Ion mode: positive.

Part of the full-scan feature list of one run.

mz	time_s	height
126.966	4	4.1e0
258.882	4	7.0e0
241.884	5	6.1e0
157.037	6	5.1e0
100.508	8	5.1e0
118.939	8	5.1e0
107.947	9	3.7e0
117.939	10	1.6e1
105.961	11	4.1e0
143.962	12	1.8e1
139.963	12	1.3e1
145.937	13	2.0e1
111.028	13	8.1e0
115.961	13	7.6e0
171.150	14	2.0e0
139.026	15	3.0e0
297.085	16	1.0e1
139.967	16	9.5e0
163.940	16	5.1e0
141.001	16	3.0e0
135.948	17	7.1e0
193.932	17	5.1e0
115.971	17	5.0e0
156.971	17	8.1e0
453.789	17	4.1e0
150.956	17	2.0e0
145.931	18	1.6e1
186.960	18	2.5e1
138.983	18	2.0e0
128.957	19	2.9e1
303.892	20	4.1e0
111.023	21	6.1e0
102.010	21	5.1e0
153.124	22	2.0e0
128.952	23	2.9e1
139.962	23	9.0e0
155.002	23	3.0e0
195.907	24	7.8e0
130.013	24	7.1e0
128.955	26	3.3e1
118.947	27	9.6e0
186.955	28	2.2e1
117.937	28	1.7e1
143.960	28	1.6e1
107.952	28	7.1e0
115.970	28	6.1e0
185.991	31	4.1e0
158.004	32	9.1e0
135.945	33	1.2e1
149.955	33	5.3e0
145.962	33	1.1e1
105.961	33	3.0e0
111.031	34	6.1e0
159.978	34	4.1e0
106.990	34	3.0e0
246.866	34	4.6e0
143.965	36	2.0e1
155.004	36	3.0e0
258.885	37	9.1e0
107.955	37	6.1e0
149.964	37	6.1e0
118.942	38	5.1e0
102.090	38	5.1e0
102.018	38	5.1e0
117.935	39	1.6e1
128.956	40	3.2e1
143.960	40	1.5e1
139.967	40	1.0e1
146.167	41	2.4e1
123.044	42	2.7e1
153.949	42	8.1e0
102.024	42	1.1e1
124.041	42	8.5e0
312.886	42	5.1e0
226.993	43	2.6e1
152.040	43	2.4e1
117.947	43	2.4e1
133.003	43	2.1e1
1375.366	47	3.5e1
992.544	47	3.5e1
1628.283	48	3.4e1
1016.564	48	2.8e1
120.066	51	3.5e1
114.972	53	1.1e1
161.098	55	3.5e1
115.040	56	2.5e1
101.028	56	1.5e1
354.109	56	1.4e1
133.060	57	3.0e1
112.055	57	2.6e1
189.040	57	2.2e1
106.050	57	1.3e1
134.049	58	2.8e1
531.072	59	3.7e1
247.050	59	3.6e1
495.017	60	2.8e1
533.066	60	1.5e1
322.975	60	1.3e1
501.097	60	9.6e0
362.011	60	8.1e0
460.206	60	3.6e1
145.049	60	1.3e1
141.962	61	1.0e1
102.060	61	5.7e0
397.043	61	1.9e1
577.118	62	8.1e0
433.036	63	1.3e1
128.952	63	1.5e1
184.087	64	4.3e0
393.989	65	1.9e1
369.010	65	8.3e0
141.026	65	6.1e0
143.955	66	1.1e1
210.944	66	6.1e0
348.073	66	2.7e1
544.120	66	7.1e0
205.953	67	2.6e1
177.959	67	1.0e1
101.020	67	7.1e0
104.072	67	4.1e0
334.973	68	1.5e1
349.987	68	1.3e1
134.045	68	7.1e0
116.035	68	6.1e0
322.091	68	9.0e0
433.005	68	6.1e0
406.004	68	5.1e0
363.007	69	2.6e1
187.956	69	6.1e0
128.955	70	1.5e1
209.948	70	3.0e0
130.967	70	2.1e1
133.067	71	9.1e0
101.033	71	8.1e0
102.059	71	5.1e0
383.086	71	1.6e1
141.021	72	1.1e1
126.978	72	2.0e0
189.041	72	1.5e1
177.043	72	5.1e0
145.926	72	4.1e0
105.112	72	3.0e0
143.035	73	1.0e1
277.102	74	3.4e1
128.952	74	2.1e1
174.075	74	8.1e0
111.967	74	4.1e0
114.976	74	1.3e1
175.115	75	3.0e0
146.966	75	3.0e0
275.996	76	1.8e1
133.061	76	1.1e1
113.965	77	2.3e1
219.102	77	2.2e1
139.038	77	1.2e1
129.024	77	1.1e1
308.092	78	2.6e1
136.062	78	2.5e1
157.018	78	1.7e1
543.087	78	1.7e1
247.052	78	1.0e1
111.028	78	4.1e0
115.040	78	1.9e1
130.055	78	1.7e1
383.053	78	1.0e1
158.965	79	3.0e1
364.066	79	3.0e1
189.036	79	1.5e1
131.050	79	3.0e0
171.017	80	3.0e0
242.998	80	3.2e1
104.107	80	1.6e1
438.035	80	3.0e0
117.942	81	7.1e0
143.041	81	1.4e1
143.967	81	1.0e1
128.953	82	2.4e1
130.974	82	1.8e1
481.970	82	2.0e0
224.073	82	4.1e0
322.091	83	1.6e1
155.964	83	3.0e0
130.055	84	1.2e1
101.018	84	5.1e0
106.994	84	2.0e0
228.953	84	2.0e0
127.040	85	8.1e0
322.592	85	7.1e0
485.023	85	2.0e0
161.955	85	2.0e0
104.056	85	2.2e1
151.068	85	9.1e0
349.071	85	4.1e0
138.058	85	4.1e0
143.961	86	9.1e0
127.043	86	6.1e0
152.055	86	7.1e0
113.966	87	2.4e1
203.054	87	7.1e0
145.059	87	3.0e0
